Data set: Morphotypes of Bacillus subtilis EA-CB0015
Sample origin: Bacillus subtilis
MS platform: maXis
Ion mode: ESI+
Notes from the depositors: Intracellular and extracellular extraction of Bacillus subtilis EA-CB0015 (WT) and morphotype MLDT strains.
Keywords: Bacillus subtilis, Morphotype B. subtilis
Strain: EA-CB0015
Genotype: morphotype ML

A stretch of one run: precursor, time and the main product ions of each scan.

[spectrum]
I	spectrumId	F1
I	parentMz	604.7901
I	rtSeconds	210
Peak m/z;Abund
302.1470;1000
205.0986;166
188.0721;139
303.1542;122
512.2043;120
415.2308;76
513.2128;73
200.1481;59
238.1127;55
129.1010;52
241.0812;51
200.1217;50
283.1401;49
120.0843;47
143.1198;47
344.2147;43
136.0824;43
284.1283;43
562.3100;43
514.2344;42
115.0895;39
262.1321;38

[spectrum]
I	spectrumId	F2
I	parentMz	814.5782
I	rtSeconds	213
Peak m/z;Abund
814.5797;1000
793.6152;6
266.1490;6
407.2175;6
577.5633;6

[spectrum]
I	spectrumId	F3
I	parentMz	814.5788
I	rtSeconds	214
Peak m/z;Abund
814.5801;1000
654.9442;43
647.2509;32
153.9436;31
701.2026;30
226.0856;27
243.1282;27
539.7117;27
481.2553;26
622.0543;26
621.9895;25
241.0857;25
549.6063;24
720.2546;24
144.0862;23
683.1751;23
524.9069;22
530.1794;22
266.0424;21
355.1087;21
721.9089;21
146.0815;21

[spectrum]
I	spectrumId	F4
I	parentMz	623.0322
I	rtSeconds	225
Peak m/z;Abund
540.0073;1000
623.0326;839
477.9907;388
558.0176;322
393.9721;246
475.9926;227
455.9869;211
413.9771;146
415.9727;140
541.0081;138
331.9540;110
351.9607;81
457.9848;77
289.9425;59
291.9395;54
353.9540;51
269.9376;49
329.9592;48
373.9653;47
290.9284;44
478.9915;44
311.9468;43

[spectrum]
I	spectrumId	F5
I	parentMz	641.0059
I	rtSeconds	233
Peak m/z;Abund
602.0179;1000
603.0248;214
641.0105;110
258.1349;102
295.7037;96
582.0187;91
455.9828;90
129.0917;86
518.0090;83
569.2203;83
499.1940;75
522.2943;75
540.0128;74
623.0568;72
271.1547;68
579.9903;67

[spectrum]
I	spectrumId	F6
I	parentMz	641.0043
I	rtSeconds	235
Peak m/z;Abund
602.0244;1000
640.9988;133
602.9928;118
582.0375;100
603.0320;88
240.1146;74
540.0107;69
474.1006;65
147.0938;64
244.1112;64
341.2261;63
561.9201;63
264.1382;62
245.0753;59
216.1470;58
302.1451;57
315.0582;56
563.0176;56
247.9885;55
622.0279;55
160.9953;53
391.1990;53

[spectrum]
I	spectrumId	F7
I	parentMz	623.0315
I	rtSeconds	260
Peak m/z;Abund
540.0065;1000
623.0331;974
477.9908;441
558.0176;357
475.9929;275
393.9709;260
455.9856;223
413.9786;165
415.9720;159
541.0089;138
331.9547;134
351.9595;84
289.9453;81
353.9567;78
457.9824;66
287.9494;59
290.9262;53
352.9462;52
269.9361;51
373.9640;50
478.9843;48
333.9462;48

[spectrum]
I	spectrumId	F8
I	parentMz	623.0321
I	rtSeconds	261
Peak m/z;Abund
540.0068;1000
623.0320;902
477.9883;395
558.0178;349
475.9937;248
393.9701;235
455.9860;234
413.9762;167
415.9709;147
331.9527;142
541.0098;130
351.9601;100
289.9433;83
457.9830;69
395.9638;59
290.9274;56
559.0209;50
287.9479;45
353.9559;42
291.9383;42
329.9582;42
371.9680;41

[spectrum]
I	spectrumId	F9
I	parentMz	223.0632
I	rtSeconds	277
Peak m/z;Abund
167.9960;1000
207.0405;830
191.0124;618
194.9540;594
135.0421;503
132.9628;491
105.0703;430
209.0139;424
207.0917;418
176.0313;400
111.0947;394
183.1094;388
208.9201;370
101.9518;327
102.9545;327

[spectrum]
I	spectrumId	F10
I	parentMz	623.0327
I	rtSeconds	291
Peak m/z;Abund
540.0059;1000
623.0323;769
477.9891;379
558.0161;323
475.9943;249
393.9691;238
455.9867;225
413.9764;164
415.9714;150
331.9527;123
541.0082;108
351.9584;79
457.9823;71
289.9413;63
373.9632;57
287.9473;56
269.9389;55
478.9883;52
291.9386;49
329.9588;45
125.9932;45
391.9757;43

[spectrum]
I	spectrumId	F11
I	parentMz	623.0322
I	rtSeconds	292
Peak m/z;Abund
540.0059;1000
623.0308;906
477.9892;378
558.0176;350
475.9944;243
393.9703;241
455.9872;205
413.9751;153
415.9712;153
331.9533;147
541.0057;125
351.9610;97
289.9422;90
291.9385;64
290.9265;59
457.9828;49
373.9635;48
287.9482;46
353.9530;46
559.0217;46
125.9914;45
478.9875;43

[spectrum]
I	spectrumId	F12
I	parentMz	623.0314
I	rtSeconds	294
Peak m/z;Abund
540.0061;1000
623.0316;905
477.9899;391
558.0170;364
475.9926;294
393.9698;265
455.9890;247
413.9746;157
415.9706;157
541.0078;133
331.9524;128
351.9588;104
457.9836;81
395.9659;71
289.9439;68
353.9563;60
478.9896;56
290.9268;51
287.9474;49
373.9615;47
329.9565;45
269.9348;43

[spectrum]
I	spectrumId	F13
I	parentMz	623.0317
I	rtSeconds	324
Peak m/z;Abund
540.0052;1000
623.0328;792
477.9887;402
558.0179;311
393.9697;247
475.9923;218
455.9865;206
413.9752;176
415.9715;146
331.9533;118
541.0067;107
351.9587;95
289.9428;92
457.9826;83
269.9362;65
352.9445;60
290.9252;56
353.9556;56
291.9387;54
329.9566;53
478.9843;50
333.9496;46

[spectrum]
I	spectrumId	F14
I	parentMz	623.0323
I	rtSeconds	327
Peak m/z;Abund
540.0068;1000
623.0325;904
477.9895;472
558.0151;362
475.9947;279
393.9701;230
455.9865;204
413.9758;184
415.9709;159
351.9596;118
541.0097;111
331.9534;110
289.9432;75
353.9568;65
269.9370;62
457.9824;57
478.9836;54
329.9554;53
287.9495;51
290.9258;50
395.9640;48
333.9487;47

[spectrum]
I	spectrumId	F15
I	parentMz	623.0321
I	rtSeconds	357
Peak m/z;Abund
540.0052;1000
623.0315;901
477.9890;401
558.0164;343
475.9934;270
393.9702;262
455.9851;239
413.9755;191
415.9730;152
541.0064;151
331.9537;139
289.9430;100
351.9601;98
353.9521;77
478.9849;65
269.9370;64
290.9287;58
559.0186;56
457.9807;56
333.9481;47
373.9649;47
287.9494;44

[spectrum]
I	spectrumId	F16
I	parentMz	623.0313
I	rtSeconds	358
Peak m/z;Abund
540.0060;1000
623.0325;856
477.9897;420
558.0178;348
393.9687;295
475.9929;263
455.9875;214
331.9545;145
413.9763;141
415.9706;137
289.9426;117
541.0095;116
457.9827;90
351.9556;88
373.9637;71
329.9559;65
352.9418;65
269.9376;57
478.9892;56
290.9253;54
291.9378;52
559.0178;45

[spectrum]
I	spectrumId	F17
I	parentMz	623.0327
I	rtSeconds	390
Peak m/z;Abund
540.0073;1000
623.0323;808
477.9896;373
558.0170;295
475.9952;223
455.9855;209
393.9697;209
413.9783;142
331.9532;135
415.9716;134
541.0084;104
351.9599;97
457.9828;85
289.9434;67
373.9657;60
287.9480;58
290.9286;50
269.9360;48
478.9919;46
395.9623;44
559.0222;44
329.9557;42

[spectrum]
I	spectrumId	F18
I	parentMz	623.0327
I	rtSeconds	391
Peak m/z;Abund
540.0058;1000
623.0329;793
477.9888;475
558.0169;324
393.9691;251
475.9945;233
455.9872;217
415.9722;183
413.9763;160
331.9500;128
541.0097;128
351.9602;96
289.9427;80
290.9251;66
353.9529;64
333.9456;63
395.9654;62
329.9576;61
287.9453;60
457.9798;57
478.9855;55
291.9386;52

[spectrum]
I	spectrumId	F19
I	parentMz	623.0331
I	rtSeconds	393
Peak m/z;Abund
540.0060;1000
623.0314;804
477.9883;406
558.0177;303
475.9934;231
393.9698;205
455.9858;189
413.9769;187
415.9710;137
541.0076;124
331.9509;123
351.9613;90
457.9821;64
289.9463;63
373.9634;62
353.9562;58
333.9469;55
416.9594;48
287.9470;45
311.9474;43
125.9915;42
291.9367;41

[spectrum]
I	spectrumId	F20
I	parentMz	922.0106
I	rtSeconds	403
Peak m/z;Abund
922.0093;1000
740.7285;61
111.0807;60
191.1051;46
863.3055;44
557.2830;40
305.1034;40
453.9377;40
305.9415;39
688.8988;38

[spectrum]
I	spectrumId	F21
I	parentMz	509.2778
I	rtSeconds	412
Peak m/z;Abund
509.2729;1000
453.2173;235
389.8262;68
135.1201;60
311.1768;51
264.0604;47
140.0120;47
397.1620;46
226.9352;45
489.8288;43
175.0328;42
193.1151;42
231.9064;40
238.1204;39
377.1760;38

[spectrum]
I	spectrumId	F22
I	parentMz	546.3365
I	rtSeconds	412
Peak m/z;Abund
375.1694;1000
319.1064;437
431.2297;363
376.1769;268
263.0502;133
320.1164;132
319.0322;45
432.2426;39
215.1355;37
509.2855;37
487.2915;36
282.1851;31
235.1247;29
307.0872;29
543.3511;29
177.1306;28
181.0681;28

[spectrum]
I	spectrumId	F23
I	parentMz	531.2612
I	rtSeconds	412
Peak m/z;Abund
531.2587;1000
375.1701;231
431.2367;112
376.1806;81
249.1636;70
193.9671;68
175.0405;65
254.8763;62
319.1180;60
164.9249;59
258.8709;59
477.2897;58
376.1470;56
208.0767;55

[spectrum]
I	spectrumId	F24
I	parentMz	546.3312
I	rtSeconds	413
Peak m/z;Abund
375.1680;1000
319.1084;569
431.2349;265
376.1729;225
263.0409;200
509.2781;117
487.2897;91
432.2274;66
431.1915;53
321.1086;50
362.9988;47
258.9068;45
394.2024;42
180.9752;42
316.7864;40
164.9774;38
276.9144;38
378.0982;36
493.9675;36
375.0666;36
413.7289;34

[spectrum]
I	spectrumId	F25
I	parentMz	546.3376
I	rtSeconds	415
Peak m/z;Abund
375.1685;1000
319.1059;425
431.2405;256
376.1692;191
487.2960;142
375.1227;127
263.0463;111
320.1078;93
190.9820;80
377.1761;79
217.0770;75
292.2469;71
195.1096;64
331.1433;63
410.0208;63
399.2132;61
378.1829;57
319.2036;55
354.7258;55

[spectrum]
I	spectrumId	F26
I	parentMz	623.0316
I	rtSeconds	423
Peak m/z;Abund
540.0058;1000
623.0316;863
477.9899;409
558.0143;365
455.9861;240
393.9694;222
475.9938;218
413.9772;182
415.9712;171
331.9537;136
351.9586;132
541.0104;121
289.9417;74
291.9391;67
457.9828;66
353.9554;64
269.9355;58
287.9492;57
329.9579;55
478.9887;53
395.9659;52
290.9278;52

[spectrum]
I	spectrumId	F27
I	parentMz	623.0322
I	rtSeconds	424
Peak m/z;Abund
540.0049;1000
623.0312;835
477.9882;423
558.0168;390
475.9933;299
393.9700;239
455.9877;194
415.9704;165
331.9547;152
413.9748;145
541.0071;135
351.9604;109
289.9435;74
269.9359;70
457.9807;62
353.9539;57
395.9630;54
291.9377;52
478.9877;51
559.0200;51
287.9471;51
333.9477;50

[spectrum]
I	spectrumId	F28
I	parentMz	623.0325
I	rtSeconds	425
Peak m/z;Abund
540.0053;1000
623.0314;816
477.9893;371
558.0156;308
393.9697;264
475.9942;228
455.9879;194
413.9763;154
415.9730;142
331.9555;131
541.0082;108
351.9606;93
353.9558;69
289.9434;68
291.9368;61
478.9863;57
395.9685;53
373.9639;51
457.9886;51
290.9280;51
269.9355;46
287.9476;43

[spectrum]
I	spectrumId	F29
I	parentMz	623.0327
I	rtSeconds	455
Peak m/z;Abund
540.0065;1000
623.0325;853
477.9894;399
558.0158;305
393.9683;260
475.9953;224
455.9861;186
415.9729;157
413.9748;155
331.9517;132
541.0073;123
351.9597;97
289.9419;85
287.9470;66
269.9373;65
457.9828;52
391.9740;52
125.9924;49
478.9866;49
559.0215;49
290.9254;47
353.9543;46

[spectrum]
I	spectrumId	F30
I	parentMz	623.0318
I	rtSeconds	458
Peak m/z;Abund
540.0060;1000
623.0330;793
477.9901;390
558.0167;324
393.9706;296
475.9937;271
455.9891;224
413.9789;198
415.9717;169
331.9533;152
541.0078;109
351.9606;99
289.9415;89
457.9868;74
269.9404;71
290.9288;69
353.9553;60
352.9474;54
291.9373;51
395.9657;48
329.9537;47
125.9917;46

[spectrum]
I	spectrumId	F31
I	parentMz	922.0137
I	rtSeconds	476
Peak m/z;Abund
922.0161;1000
381.2899;140
181.0850;86
269.1384;50
226.8819;50
340.9020;45
265.1012;44
555.2960;39
915.6244;39

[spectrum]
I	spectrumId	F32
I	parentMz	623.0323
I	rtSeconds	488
Peak m/z;Abund
540.0060;1000
623.0322;857
477.9876;472
558.0177;314
393.9695;294
475.9929;249
455.9876;248
413.9758;173
331.9521;166
541.0121;145
415.9720;120
351.9578;100
457.9830;78
289.9460;78
290.9271;72
373.9632;57
269.9370;57
478.9863;50
291.9346;50
287.9484;49
559.0111;48
353.9523;47

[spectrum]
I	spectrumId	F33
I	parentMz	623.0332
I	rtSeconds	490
Peak m/z;Abund
540.0062;1000
623.0314;811
477.9880;409
558.0176;329
455.9881;229
475.9961;216
393.9698;210
413.9756;166
415.9712;160
541.0058;124
331.9534;102
351.9607;101
289.9442;84
291.9363;60
204.9742;54
269.9402;53
391.9736;51
457.9793;51
395.9683;48
373.9636;48
353.9545;48
287.9435;48

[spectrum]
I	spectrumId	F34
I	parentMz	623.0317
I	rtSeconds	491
Peak m/z;Abund
540.0067;1000
623.0329;764
477.9886;359
558.0172;336
475.9940;265
393.9674;208
455.9865;196
413.9767;174
415.9729;171
331.9508;152
541.0061;125
351.9583;117
289.9448;97
329.9565;64
287.9462;58
457.9817;57
373.9635;55
395.9652;55
311.9471;52
291.9376;50
269.9377;49
494.0066;46

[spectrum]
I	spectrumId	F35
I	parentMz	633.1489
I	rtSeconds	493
Peak m/z;Abund
633.1482;1000
357.0634;183
285.0102;170
299.0661;138
355.0744;120
356.0654;106
227.0405;103
223.0656;96
225.0464;95
224.0690;92
301.0576;89
283.0372;60
226.0474;57
359.0252;54
375.0793;52
174.0790;50
320.1657;49
301.9199;47
237.0726;45
182.0867;44
286.0205;44
361.0246;44

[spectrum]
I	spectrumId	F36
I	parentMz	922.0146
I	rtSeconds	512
Peak m/z;Abund
284.8123;1000
449.2512;750
133.0414;716
285.8151;659
467.0737;659
190.8955;637
210.0339;625

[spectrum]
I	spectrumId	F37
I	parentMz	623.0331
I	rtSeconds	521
Peak m/z;Abund
540.0069;1000
623.0320;847
477.9886;405
558.0171;297
475.9931;247
393.9704;238
455.9875;227
413.9763;179
541.0101;135
415.9734;135
331.9545;124
351.9578;84
289.9424;77
353.9543;70
291.9386;63
478.9873;56
287.9446;52
457.9861;51
290.9257;50
269.9360;44
333.9513;42
311.9496;40

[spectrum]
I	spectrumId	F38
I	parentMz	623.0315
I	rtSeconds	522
Peak m/z;Abund
540.0069;1000
623.0335;881
477.9870;415
558.0164;353
475.9940;302
393.9713;290
455.9880;172
415.9709;145
413.9748;131
331.9503;122
541.0083;114
351.9577;91
289.9435;82
457.9833;81
353.9579;69
373.9666;56
287.9503;53
349.9648;53
291.9380;49
391.9756;49
395.9676;48
269.9381;47

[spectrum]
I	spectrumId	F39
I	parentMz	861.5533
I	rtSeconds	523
Peak m/z;Abund
415.1744;1000
471.2354;859
527.3002;756
416.1791;284
472.2371;258
563.2247;258
528.3062;244
219.1738;160
163.1119;153
731.4138;138
619.2888;126
581.2379;124
675.3504;111
473.2442;109
564.2290;95
676.3533;88
107.0471;73
149.0595;68
732.4125;64
267.1183;62
583.3663;57
205.1177;56

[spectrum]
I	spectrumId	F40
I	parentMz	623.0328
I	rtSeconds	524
Peak m/z;Abund
540.0065;1000
623.0329;982
558.0156;398
477.9883;397
393.9685;256
455.9881;237
475.9941;217
415.9725;179
413.9752;147
541.0098;122
331.9519;122
351.9577;96
457.9850;84
289.9439;76
287.9491;68
353.9558;63
373.9606;59
290.9263;54
269.9368;52
291.9398;51
333.9477;50
391.9730;45

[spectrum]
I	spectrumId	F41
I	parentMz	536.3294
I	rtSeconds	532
Peak m/z;Abund
309.1041;1000
253.0428;808
365.1663;737
366.1703;164
310.1099;153
254.0461;127
282.2775;127
421.2325;101
271.0537;68
327.1143;48
422.2302;38
147.1185;36
311.1139;33
499.2628;33
283.2845;24
177.0116;23

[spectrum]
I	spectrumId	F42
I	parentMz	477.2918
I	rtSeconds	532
Peak m/z;Abund
253.0416;1000
309.1033;431
365.1664;236
254.0473;98
147.1168;86
310.1098;57
271.0520;41
366.1738;31
327.1172;29
177.0143;29
349.1559;21
294.0669;20

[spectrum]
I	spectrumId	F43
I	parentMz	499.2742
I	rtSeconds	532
Peak m/z;Abund
499.2748;1000
167.1067;72
177.1626;70
336.1862;60
113.0638;53
497.3816;52
184.8875;52
139.0878;49

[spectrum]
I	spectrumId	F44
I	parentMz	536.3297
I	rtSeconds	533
Peak m/z;Abund
309.1039;1000
365.1665;958
253.0421;676
366.1721;260
282.2764;256
310.1071;180
254.0439;171
421.2334;103
147.1152;99
283.2811;93
271.0538;77
327.1154;76
426.7948;69
299.3062;58
281.2892;56
365.1071;54
336.7999;51
499.2701;47
300.3047;35
307.1053;34
472.2952;33
190.1674;33

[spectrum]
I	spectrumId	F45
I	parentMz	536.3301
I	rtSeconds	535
Peak m/z;Abund
309.1036;1000
365.1662;814
253.0399;790
282.2782;683
366.1664;254
310.1100;228
281.2922;110
254.0485;103
499.2791;75
147.0905;75
363.1743;71
365.1104;70
366.1213;64
426.8057;63
415.8163;62
280.8632;56
147.1122;52
421.2358;51
363.7880;47
283.2821;46
265.1525;45
123.1165;43

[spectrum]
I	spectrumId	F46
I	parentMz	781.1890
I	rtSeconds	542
Peak m/z;Abund
781.1885;1000
357.0701;190
356.0695;184
300.0647;177
299.0586;166
360.0246;162
355.0701;158
287.0095;153
301.0582;138
358.0617;126
223.0652;123
361.0217;108
359.0303;82
373.1076;76
167.0549;75
225.0457;60
358.9998;59
285.0041;58
298.0875;58
224.0720;52
226.0222;52
362.0218;50

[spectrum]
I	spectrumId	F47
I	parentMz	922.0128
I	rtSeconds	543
Peak m/z;Abund
922.0169;1000
209.0822;150
271.1163;102
140.0689;91
259.1183;89
190.8966;88
508.8671;82
340.7529;74
284.8170;73
783.1849;71
419.2048;69
236.1345;65
175.0275;61
432.3522;60
166.9188;59
291.1815;58
298.0201;57
175.0816;56
437.3446;56
728.9305;56
207.0346;55
293.2234;53

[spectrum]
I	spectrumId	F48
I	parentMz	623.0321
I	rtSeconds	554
Peak m/z;Abund
540.0059;1000
623.0316;782
477.9901;370
558.0164;306
475.9933;277
393.9692;209
455.9873;188
413.9735;155
415.9709;154
541.0060;129
351.9614;110
331.9527;108
290.9281;62
287.9472;62
457.9816;59
289.9432;59
247.9326;54
373.9599;50
353.9559;50
395.9669;48
394.9678;47
371.9662;45

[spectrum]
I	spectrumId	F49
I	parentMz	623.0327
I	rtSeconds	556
Peak m/z;Abund
540.0051;1000
623.0331;823
477.9896;449
558.0170;316
393.9707;266
475.9931;248
455.9845;224
331.9520;154
413.9754;153
415.9719;140
351.9576;97
541.0121;89
291.9380;60
478.9891;59
287.9475;59
329.9588;54
371.9678;53
290.9239;52
269.9369;51
311.9508;48
289.9423;46
457.9874;46

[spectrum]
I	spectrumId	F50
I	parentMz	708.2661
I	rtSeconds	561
Peak m/z;Abund
667.2358;1000
669.2325;632
668.2369;292
651.2090;202
670.2376;170
685.2590;100
425.2590;95
417.1180;75
551.3320;71
203.0633;68
433.1213;67
671.2441;67
653.2042;60
652.1960;58
333.0641;57
383.0701;53
463.0622;53
671.1653;52
669.1471;50
537.4948;50
277.1383;49
654.2314;48

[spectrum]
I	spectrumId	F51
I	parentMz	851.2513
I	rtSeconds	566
Peak m/z;Abund
355.0695;1000
299.0607;521
359.0294;490
223.0629;310
285.0100;271
371.0887;208
356.0650;180
300.0638;172
372.1063;137
360.0276;121
358.0652;117
357.0635;116
286.0115;104
297.0825;103
361.0170;99
373.0884;90
286.9909;89
429.0881;86
167.0637;84
190.9034;82
430.0891;82
224.0632;76

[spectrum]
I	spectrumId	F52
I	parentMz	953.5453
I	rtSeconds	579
Peak m/z;Abund
563.2291;1000
619.2856;547
675.3558;535
564.2297;336
731.4108;288
620.2874;275
163.1139;216
676.3564;207
471.2388;200
415.1726;155
732.4100;105
711.2744;91
677.3766;89
205.1222;83
177.1307;72
297.1076;67
149.0617;66
621.2989;62
527.2847;55
565.2510;53
416.1752;50
159.0850;47

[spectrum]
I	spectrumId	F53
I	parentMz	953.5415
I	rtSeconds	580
Peak m/z;Abund
563.2271;1000
619.2870;394
675.3537;330
731.4168;306
564.2341;271
163.1108;253
676.3614;215
620.2928;193
415.1746;151
471.2307;124
732.4168;123
416.1714;88
565.2265;88
205.1153;62
711.2845;52
107.0486;50
677.3650;47
733.4258;46
513.2399;45
785.3337;41
287.1705;39
149.0608;38

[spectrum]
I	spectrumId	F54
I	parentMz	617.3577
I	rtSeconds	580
Peak m/z;Abund
615.5723;1000
219.1724;833
336.1252;347
259.1708;318
539.9985;246
220.1758;233
203.1078;206
477.9873;165
558.0251;157
337.1259;152
615.3246;131
290.1823;130
163.1100;128
336.0928;125
355.1191;125
475.9958;111
338.1226;109
281.2907;108
459.2663;104
293.1283;102
149.0963;95
559.4848;93

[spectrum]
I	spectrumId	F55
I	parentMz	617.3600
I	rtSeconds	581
Peak m/z;Abund
615.5792;1000
219.1734;215
539.9965;64
259.1683;55
260.1714;46
113.0269;46
97.1020;43
336.1330;43
338.1221;43
197.0794;38
441.7211;37
203.1373;37
353.1281;36
179.0688;35
351.1295;35
455.9871;34
233.0675;32
615.4553;31
239.1216;29
337.1252;29
109.0295;28
487.2896;28

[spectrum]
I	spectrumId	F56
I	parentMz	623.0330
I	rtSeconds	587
Peak m/z;Abund
540.0068;1000
623.0325;703
477.9879;433
558.0148;350
475.9937;271
393.9703;266
413.9777;190
455.9858;168
331.9541;162
415.9720;154
351.9606;136
541.0061;125
291.9374;112
287.9449;91
289.9400;87
125.9928;81
245.9342;80
290.9318;75
269.9384;72
329.9492;67
559.0193;64
478.9966;61

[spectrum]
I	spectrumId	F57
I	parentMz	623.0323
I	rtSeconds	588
Peak m/z;Abund
540.0052;1000
623.0325;866
477.9936;381
558.0193;363
393.9698;359
455.9839;311
541.0135;215
475.9935;211
415.9707;162
331.9540;152
413.9756;149
351.9586;110
457.9839;99
290.9252;97
353.9525;92
269.9338;86
373.9641;83
333.9497;77
289.9498;67
559.0252;66
395.9639;64
494.0123;61

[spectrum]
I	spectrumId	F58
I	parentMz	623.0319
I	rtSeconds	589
Peak m/z;Abund
540.0050;1000
623.0303;729
477.9891;368
558.0162;302
393.9685;223
475.9906;196
331.9533;164
455.9862;144
415.9791;141
413.9745;120
351.9574;104
541.0099;89
289.9453;87
559.0261;87
287.9468;76
353.9569;75
395.9661;73
269.9368;72
290.9250;59
329.9581;58
247.9263;53
394.9720;47

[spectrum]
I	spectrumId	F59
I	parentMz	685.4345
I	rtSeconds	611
Peak m/z;Abund
685.4351;1000
685.2373;7

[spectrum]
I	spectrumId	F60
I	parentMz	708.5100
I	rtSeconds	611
Peak m/z;Abund
551.3265;1000
495.2638;943
607.3888;881
663.4534;427
552.3304;412
608.3900;314
496.2666;291
664.4598;204
439.2004;140
553.3339;86
609.3963;79
497.2753;62
440.2025;31
383.1349;27
607.3063;27
665.4538;22
552.2552;20

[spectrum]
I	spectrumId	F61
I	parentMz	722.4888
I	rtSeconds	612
Peak m/z;Abund
685.4357;1000
495.2640;344
551.3257;302
607.3898;263
552.3300;133
663.4519;130
496.2670;127
608.3973;90
439.1990;67
686.4377;55
664.4589;55
440.2060;30
609.3959;25
685.2656;21

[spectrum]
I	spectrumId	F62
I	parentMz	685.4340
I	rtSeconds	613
Peak m/z;Abund
685.4340;1000

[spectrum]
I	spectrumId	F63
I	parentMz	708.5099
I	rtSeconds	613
Peak m/z;Abund
551.3260;1000
495.2634;943
607.3891;777
663.4510;446
552.3309;359
608.3925;317
496.2664;286
664.4533;221
439.2012;213
553.3320;82
609.3925;71
440.2034;61
665.4575;52
495.2000;52
497.2708;50
383.1391;25
